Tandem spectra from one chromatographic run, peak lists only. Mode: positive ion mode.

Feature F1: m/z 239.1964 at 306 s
Peak m/z  INTENSITY
121.095  2055
132.086  9041
171.008  10000
221.175  6028

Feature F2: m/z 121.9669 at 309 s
Peak m/z  INTENSITY
113.964  3079
121.967  10000

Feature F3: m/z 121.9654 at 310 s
Peak m/z  INTENSITY
103.961  772
121.967  10000

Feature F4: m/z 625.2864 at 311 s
Peak m/z  INTENSITY
143.071  404
238.156  339
245.933  377
248.917  350
254.924  495
275.212  399
305.165  425
305.206  312
331.946  431
346.239  447
428.327  345
445.310  10000
446.311  1346
447.311  555
494.026  404
499.313  571
511.308  312
527.315  8574
528.321  2864
529.312  641
540.005  479
545.326  1088
546.337  490
622.026  3000
622.403  452
623.022  1201
623.344  382
625.281  8267

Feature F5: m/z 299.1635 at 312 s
Peak m/z  INTENSITY
95.048  4425
96.087  3362
129.058  6017
147.064  7610
147.119  7255
220.882  4247
222.158  2301
239.156  4338
240.233  5753
254.247  6634
255.259  6105
257.242  10000
258.251  7875
280.259  2477
282.250  5488

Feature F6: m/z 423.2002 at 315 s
Peak m/z  INTENSITY
175.158  1126
199.095  954
264.085  1145
315.028  687
317.137  935
373.057  573
390.085  363
394.125  935
395.112  1603
395.141  782
397.092  1088
397.117  725
401.150  1107
416.157  630
420.146  1508
423.202  10000

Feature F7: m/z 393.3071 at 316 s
Peak m/z  INTENSITY
104.999  145
107.087  547
126.026  234
126.047  402
149.023  659
204.964  502
207.133  469
225.103  290
268.265  435
268.730  179
269.109  558
269.199  591
269.270  457
290.244  1406
291.257  346
304.087  648
333.107  357
333.192  145
335.291  1641
336.306  1005
371.336  558
375.220  357
389.410  145
393.304  10000

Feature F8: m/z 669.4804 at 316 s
Peak m/z  INTENSITY
179.103  352
187.141  371
227.151  339
265.152  429
268.258  537
269.257  518
290.245  1901
291.243  1005
309.236  384
333.137  397
333.164  384
335.297  1126
336.304  563
337.306  371
344.937  397
393.310  10000
394.313  1926
395.314  1261
489.337  3525
490.335  800
533.396  345
571.353  2942
572.347  1216
589.357  870
590.363  646
591.336  480
591.374  365
593.335  397

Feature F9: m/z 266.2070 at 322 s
Peak m/z  INTENSITY
98.989  2610
207.209  2754
209.118  2125
209.154  628
224.231  3767
239.066  1256
239.133  773
250.248  10000
266.205  9805

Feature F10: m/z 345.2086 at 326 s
Peak m/z  INTENSITY
145.098  3855
163.066  2246
173.120  2246
187.138  1567
193.099  1271
196.193  1823
197.143  3052
221.116  678
240.235  8896
241.221  1526
241.246  1398
242.241  1187
250.255  1060
254.206  5083
255.206  1780
256.222  3008
284.025  763
311.110  1187
326.171  1060
327.206  10000
328.210  1356
329.188  3601
343.056  2119
343.183  3813
343.244  1187
343.279  1737

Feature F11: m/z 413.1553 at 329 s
Peak m/z  INTENSITY
107.071  1120
107.953  1541
119.079  1140
155.975  1120
165.044  1320
177.117  2480
193.052  1340
204.109  1260
209.192  1620
211.169  1180
231.098  1680
271.005  1100
301.147  1260
305.048  1160
315.049  1340
329.088  2200
330.724  1140
331.099  2140
349.100  2000
366.139  1140
367.124  10000
369.118  1160
385.137  9819
386.118  1281
387.175  1340
390.138  4619
391.137  1400
408.149  2639

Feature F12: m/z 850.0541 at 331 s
Peak m/z  INTENSITY
225.944  280
228.905  424
263.905  284
319.932  556
327.250  1528
334.174  319
337.940  303
359.185  1201
360.189  723
367.184  828
368.190  284
371.272  331
407.215  824
439.144  338
447.144  735
543.953  447
563.959  1194
583.975  572
675.981  1372
687.433  327
727.251  303
768.393  342
773.383  292
808.004  10000
809.008  1395
847.353  692
848.339  420
850.049  3806

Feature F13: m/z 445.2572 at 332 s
Peak m/z  INTENSITY
89.059  421
90.067  471
93.069  349
133.085  1147
151.096  1667
187.000  327
195.120  476
199.206  277
212.026  294
240.988  360
244.235  382
305.267  10000
306.273  2255
309.301  260
314.057  288
323.143  271
342.245  349
349.289  864
350.302  277
352.155  371
363.165  271
363.193  283
367.179  837
381.263  305
385.203  488
426.230  332
443.357  310
443.381  327

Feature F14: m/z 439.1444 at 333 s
Peak m/z  INTENSITY
90.060  374
123.122  260
165.040  477
179.003  272
185.131  234
195.045  247
202.904  289
203.025  413
204.022  323
205.020  332
207.017  336
208.112  247
254.144  251
263.130  341
269.124  226
289.146  822
307.158  226
308.203  247
313.152  493
333.165  1847
334.176  434
357.191  443
359.187  10000
360.187  1515
361.187  294
378.211  285
422.267  319
439.145  2047

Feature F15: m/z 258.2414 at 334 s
Peak m/z  INTENSITY
183.186  10000
213.124  4515
240.234  6287
241.185  8544
242.213  10000

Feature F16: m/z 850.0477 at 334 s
Peak m/z  INTENSITY
97.099  216
175.985  273
236.959  311
245.933  301
277.036  211
299.925  226
317.940  231
319.932  288
328.968  219
348.977  350
349.293  237
359.940  365
371.274  1649
411.927  280
451.227  648
451.947  332
452.925  211
467.198  298
543.948  617
563.955  522
655.961  252
675.989  1533
695.976  414
807.894  226
807.998  10000
809.003  1580
809.994  213
850.042  4329

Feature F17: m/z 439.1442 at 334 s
Peak m/z  INTENSITY
96.087  1272
129.057  2367
155.100  1804
171.116  2190
241.153  1390
253.054  2338
253.930  1213
262.992  1656
269.143  1893
277.220  1124
289.140  1006
305.190  1864
308.223  1243
323.229  1804
333.148  1124
341.250  1272
355.159  1065
357.205  1243
359.187  10000
361.196  1390
380.211  917
381.035  1361
395.161  1656
400.166  1095
405.163  1124
414.095  947
418.167  1982
439.139  3254

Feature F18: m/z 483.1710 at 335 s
Peak m/z  INTENSITY
158.974  250
166.039  272
179.000  408
185.134  331
203.003  390
204.148  294
205.018  342
227.115  346
241.086  269
245.110  283
247.036  224
249.044  360
271.136  640
289.146  456
333.165  515
335.185  246
357.195  644
359.187  1284
360.208  390
398.079  232
401.214  912
402.222  372
403.155  243
403.212  10000
404.224  1876
405.214  758
481.171  383
483.169  4609

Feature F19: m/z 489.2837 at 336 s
Peak m/z  INTENSITY
89.059  372
133.083  573
149.065  268
195.124  2065
196.126  247
199.202  226
213.006  215
233.156  233
239.153  243
279.994  240
283.218  247
300.124  226
305.270  286
307.192  254
323.143  279
349.294  10000
350.294  1600
351.302  580
367.175  490
393.316  533
407.325  218
410.353  802
411.203  848
413.052  218
422.146  211
429.235  429
486.162  218
486.325  208

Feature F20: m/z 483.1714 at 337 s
Peak m/z  INTENSITY
173.113  257
178.998  273
205.012  269
227.209  237
243.100  407
249.042  699
250.036  265
260.040  296
268.100  253
307.131  237
312.233  245
333.180  340
357.121  265
359.188  1213
360.187  296
386.273  280
397.154  276
400.155  288
401.219  592
402.218  387
403.211  10000
404.215  2373
405.214  1304
432.159  237
441.166  261
469.309  241
481.157  280
483.164  3538

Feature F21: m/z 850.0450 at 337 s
Peak m/z  INTENSITY
191.142  207
209.110  252
226.122  213
229.926  223
236.964  259
248.916  207
266.008  229
299.929  372
308.961  220
319.940  317
327.985  242
371.284  246
431.953  288
451.959  252
460.988  268
543.992  220
544.975  285
563.970  362
583.975  343
635.968  265
655.975  356
656.987  272
675.976  782
808.001  10000
808.998  1833
809.980  265
848.430  207
850.044  3782

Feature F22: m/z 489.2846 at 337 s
Peak m/z  INTENSITY
89.062  454
95.084  454
133.090  712
195.126  2512
196.129  540
211.125  566
218.153  437
229.158  540
239.149  497
240.150  789
257.076  575
349.295  10000
350.303  2230
365.254  420
369.175  583
393.331  1209
394.328  446
410.356  1003
411.200  1698
412.326  472
421.152  703
426.070  420
429.250  840
430.237  437
444.174  944
453.350  549
486.294  446
487.299  412

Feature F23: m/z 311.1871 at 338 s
Peak m/z  INTENSITY
85.102  333
96.085  1310
111.117  998
113.136  1580
113.962  1830
143.003  1039
167.148  1393
168.811  437
199.048  956
268.102  312
268.262  10000
268.331  270
268.820  374
293.201  2058
294.206  1642

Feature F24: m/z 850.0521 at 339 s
Peak m/z  INTENSITY
164.121  446
216.949  509
234.975  566
235.973  406
248.925  412
250.923  423
285.067  423
299.930  760
300.292  669
328.974  417
348.968  692
360.937  698
411.951  435
425.174  435
429.949  406
447.245  1029
451.956  612
452.935  457
511.233  429
543.975  497
563.962  429
564.965  503
583.975  623
675.967  1721
808.000  10000
808.985  1338
810.019  749
850.060  4077

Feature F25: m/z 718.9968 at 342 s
Peak m/z  INTENSITY
206.984  338
210.954  1438
225.004  336
228.963  659
286.962  2485
288.962  447
290.920  562
304.971  1418
306.970  508
314.988  503
318.953  688
362.971  576
380.982  1505
382.978  1204
394.961  620
456.991  1230
458.986  1037
470.969  988
472.965  598
564.987  810
566.987  856
636.439  430
640.997  1197
642.992  1455
644.000  325
644.997  533
717.004  5684
719.001  10000

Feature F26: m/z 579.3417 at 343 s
Peak m/z  INTENSITY
89.060  598
113.133  274
133.085  778
134.087  220
171.142  227
177.111  717
199.168  587
199.209  292
221.135  346
229.156  238
243.232  403
257.063  321
268.112  238
283.181  313
287.254  270
327.204  674
417.105  274
437.343  400
438.345  234
481.375  3477
482.375  1261
483.396  411
498.396  6138
499.270  375
499.407  2559
500.400  587
503.354  10000
545.261  234

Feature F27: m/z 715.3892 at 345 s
Peak m/z  INTENSITY
206.982  394
210.954  411
217.000  927
225.005  243
272.982  286
286.959  809
297.241  528
301.015  479
304.976  317
314.982  421
318.951  325
359.181  241
362.971  561
380.984  565
381.170  603
390.992  401
456.989  883
470.970  514
546.972  251
564.987  344
635.436  10000
636.440  3562
637.438  595
640.996  675
642.984  411
695.023  291
697.019  618
699.011  371

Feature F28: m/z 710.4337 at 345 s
Peak m/z  INTENSITY
109.004  1439
177.112  3091
206.980  1747
211.218  1593
216.999  7007
224.945  1421
293.001  2341
295.003  1324
314.973  1555
354.232  2515
359.182  2112
369.030  1613
372.231  1938
390.982  1305
393.153  2053
448.994  1901
466.997  2976
525.394  1382
543.007  1901
613.453  1421
614.457  1421
621.012  1497
630.478  10000
631.474  4702
635.443  1324
695.007  5986
696.022  1478
697.012  4895

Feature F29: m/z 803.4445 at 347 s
Peak m/z  INTENSITY
373.204  285
453.167  318
723.489  10000
724.490  3938
725.494  1122

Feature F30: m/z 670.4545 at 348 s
Peak m/z  INTENSITY
90.056  1698
117.088  350
165.121  367
173.970  276
229.075  293
241.121  384
245.137  288
255.234  474
256.234  226
272.220  10000
273.220  1246
274.228  338
313.136  378
319.286  2133
322.296  310
341.272  259
345.215  220
354.288  367
411.252  282
453.179  220
455.158  259
483.280  237
489.373  338
588.359  276
591.416  237
607.079  254
626.957  406
627.350  338

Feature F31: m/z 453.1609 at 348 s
Peak m/z  INTENSITY
89.058  828
133.087  1035
153.097  1224
175.017  707
185.019  1500
205.016  1155
205.128  931
207.176  1035
219.130  811
223.037  828
235.081  1035
237.099  1000
242.072  724
257.072  828
272.143  948
309.178  828
317.176  862
369.161  1328
373.197  10000
374.172  845
374.211  1379
387.114  811
404.773  724
413.010  1000
419.195  948
430.156  897
434.206  1586
437.288  1776

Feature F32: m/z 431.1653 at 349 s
Peak m/z  INTENSITY
113.958  1564
125.090  2478
131.975  5220
153.001  1416
195.941  1564
211.940  3481
221.056  1652
229.941  7461
263.118  2330
269.157  4868
281.153  1416
287.166  10000
305.180  1711
328.185  1918
348.103  1534
349.225  1947
367.123  3628
385.125  3806
391.266  2242
394.805  2272
399.851  1504
401.142  1799
403.148  4485
404.148  2124
404.851  1770
408.152  3657
409.137  2537
426.160  5073

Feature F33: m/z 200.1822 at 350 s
Peak m/z  INTENSITY
104.070  2094
114.091  3406
125.095  1937
128.107  9937
142.122  10000
156.139  2375
166.153  1531
170.154  3594
176.968  1344
181.149  344
183.161  1344
194.974  1907
196.171  2781
198.188  2250
200.183  5220

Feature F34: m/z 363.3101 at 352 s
Peak m/z  INTENSITY
95.085  1472
133.020  359
133.089  1830
133.115  509
137.110  623
151.087  811
177.105  641
195.120  6436
196.133  1265
207.141  887
237.149  1019
289.217  1265
301.266  792
319.120  830
319.271  925
328.228  1113
345.130  736
345.213  773
363.306  10000

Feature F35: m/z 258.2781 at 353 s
Peak m/z  INTENSITY
205.197  10000
235.161  6216
240.254  5676
241.209  5676
256.297  7975

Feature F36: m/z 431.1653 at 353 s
Peak m/z  INTENSITY
113.963  4021
126.055  1783
131.071  1759
163.009  2236
168.019  1709
209.931  1558
211.931  2915
229.940  3594
252.109  1658
263.152  1558
267.134  2085
269.160  2286
276.225  2061
287.168  7363
288.169  3870
305.185  1909
312.248  1558
328.189  1608
342.837  1508
367.126  1658
384.120  1783
385.130  1508
385.151  1885
387.394  1558
403.143  10000
408.143  9272
426.162  4121
427.164  1885

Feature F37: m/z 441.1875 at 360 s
Peak m/z  INTENSITY
111.965  1793
139.018  1215
187.007  1415
188.967  1274
201.021  3625
214.024  1653
215.029  1334
224.967  1913
225.094  1215
235.076  1375
235.114  1255
236.115  1235
257.083  1295
259.164  1334
284.259  1274
295.176  1772
296.163  2271
359.127  1633
360.141  1255
366.116  1334
377.147  5718
393.164  1375
395.153  10000
401.266  1274
413.160  5039
418.168  2471
436.183  3425
438.293  1454

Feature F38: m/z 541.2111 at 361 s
Peak m/z  INTENSITY
117.090  1598
133.090  950
134.110  1447
159.105  1015
188.100  1404
201.026  1317
207.083  1166
220.178  1707
227.200  994
240.154  1080
249.042  2830
260.917  1123
275.045  950
329.183  2375
370.260  1252
429.148  1382
451.161  1469
459.261  2419
461.256  10000
462.253  1037
462.326  1252
463.251  1210
468.135  1080
490.030  1058
520.335  1188
538.295  1123
539.397  1144
541.213  6826

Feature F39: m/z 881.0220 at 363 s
Peak m/z  INTENSITY
188.971  562
206.982  2705
217.003  10000
218.008  368
282.991  1110
284.990  490
293.012  3699
295.008  1209
296.969  723
314.981  820
325.003  956
358.996  790
360.994  483
369.016  1327
371.019  533
372.981  359
390.988  898
401.007  740
445.026  389
447.025  686
477.020  320
574.993  300
575.286  787
803.021  748
805.019  951
807.006  418
879.027  803
881.022  2520

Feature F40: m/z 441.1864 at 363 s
Peak m/z  INTENSITY
84.091  1781
95.090  2510
144.995  1781
166.089  1373
199.096  1395
209.081  2061
230.147  1803
233.100  3755
235.114  1846
261.123  1416
293.145  1373
294.145  1545
313.181  5171
359.143  2231
376.150  1523
377.147  10000
378.145  4700
378.246  1438
393.160  1803
395.157  8672
396.170  3733
397.164  1609
400.153  2510
413.166  5044
414.167  2382
418.174  4185
419.177  2339
436.187  2554

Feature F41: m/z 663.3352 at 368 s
Peak m/z  INTENSITY
89.059  966
133.086  1232
141.053  357
161.116  587
163.073  512
177.109  779
209.112  480
228.137  395
257.244  443
258.249  565
269.013  357
281.246  757
289.277  395
294.229  357
299.260  421
301.282  528
314.172  341
317.096  416
353.213  405
363.258  299
365.136  1306
366.134  1232
371.189  336
543.390  1072
583.442  4944
584.449  2017
585.454  485
663.337  10000

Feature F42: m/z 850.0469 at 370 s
Peak m/z  INTENSITY
175.986  564
227.927  685
228.911  452
234.977  424
245.938  615
246.919  671
248.916  540
287.156  443
299.937  634
304.931  424
319.918  363
359.947  559
391.925  550
451.938  601
451.961  489
471.957  559
543.964  792
563.964  988
635.985  662
657.967  373
675.984  1808
676.992  559
693.989  378
695.983  713
808.001  10000
809.009  2092
810.009  536
850.052  3611

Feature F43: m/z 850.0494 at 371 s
Peak m/z  INTENSITY
133.092  305
177.115  359
185.948  337
227.925  496
257.939  359
283.184  346
297.178  309
299.931  437
391.926  332
402.387  382
403.216  305
411.945  323
416.950  309
429.953  673
431.955  414
451.960  892
470.952  332
543.955  782
563.975  546
635.960  400
675.982  1115
676.971  496
683.400  346
695.976  605
769.436  305
807.999  10000
809.001  1660
850.053  3853

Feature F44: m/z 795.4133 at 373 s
Peak m/z  INTENSITY
194.104  296
243.124  307
249.040  270
255.237  291
257.150  291
263.055  302
283.252  370
288.136  265
310.305  381
355.206  291
379.138  355
416.243  280
497.315  286
503.328  407
530.167  339
675.443  603
675.477  688
676.465  513
677.481  317
691.477  312
693.467  386
694.484  614
695.490  746
715.517  1233
716.492  455
717.532  450
792.675  286
795.413  10000

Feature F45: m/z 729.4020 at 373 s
Peak m/z  INTENSITY
177.110  1220
179.060  702
197.088  583
218.776  853
228.188  734
255.234  572
281.245  583
287.137  745
300.924  605
310.315  1037
329.328  594
343.163  1317
365.123  626
379.168  616
383.836  572
386.763  594
403.287  637
448.966  637
589.287  583
628.490  648
649.451  10000
650.450  1760
650.495  583
651.448  626
657.399  583
665.376  562
703.335  713
709.459  562

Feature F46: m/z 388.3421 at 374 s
Peak m/z  INTENSITY
132.101  1174
150.109  765
158.083  1110
228.188  906
237.148  956
239.068  485
269.129  408
283.264  2754
284.265  867
308.134  383
329.010  931
331.154  778
343.270  804
346.176  638
365.158  548
367.155  306
383.186  638
388.337  10000

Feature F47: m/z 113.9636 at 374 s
Peak m/z  INTENSITY
90.950  2876
113.965  10000

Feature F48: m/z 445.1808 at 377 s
Peak m/z  INTENSITY
113.965  2585
178.117  1808
205.932  2059
209.063  1578
211.932  3271
227.197  5859
228.201  2998
229.945  4028
249.155  2036
283.170  3799
283.863  1923
298.174  1556
299.179  1670
301.178  10000
314.148  2059
319.185  2357
342.217  1602
381.134  3594
399.146  6089
404.156  2289
417.160  7368
418.154  4417
419.142  2311
420.176  1899
422.169  4897
424.169  1831
440.183  4143
443.337  1831

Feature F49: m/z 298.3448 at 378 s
Peak m/z  INTENSITY
96.077  175
109.104  242
119.087  163
121.105  112
147.115  173
158.184  229
186.222  277
187.233  137
207.169  114
218.146  89
228.202  170
237.218  130
243.219  120
245.222  122
279.224  397
280.231  132
281.236  130
283.257  125
296.188  69
298.344  10000

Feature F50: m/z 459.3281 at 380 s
Peak m/z  INTENSITY
275.110  756
377.330  514
378.337  232
457.284  10000
459.334  7412

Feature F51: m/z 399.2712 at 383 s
Peak m/z  INTENSITY
85.030  377
110.101  290
163.095  160
174.092  234
188.119  186
205.015  143
206.156  65
211.170  104
215.018  195
238.945  82
250.094  152
254.254  295
283.251  221
283.276  247
296.297  923
297.297  299
315.320  156
334.306  247
351.272  217
377.165  217
379.139  199
396.136  169
397.212  152
399.268  10000

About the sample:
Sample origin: Homo sapiens
Instrument: maXis
Preparation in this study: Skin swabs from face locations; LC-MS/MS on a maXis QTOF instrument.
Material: facial skin swab
Treatment: Colgate facial cleanser
Time: day 14, 84 hours after use
Dataset: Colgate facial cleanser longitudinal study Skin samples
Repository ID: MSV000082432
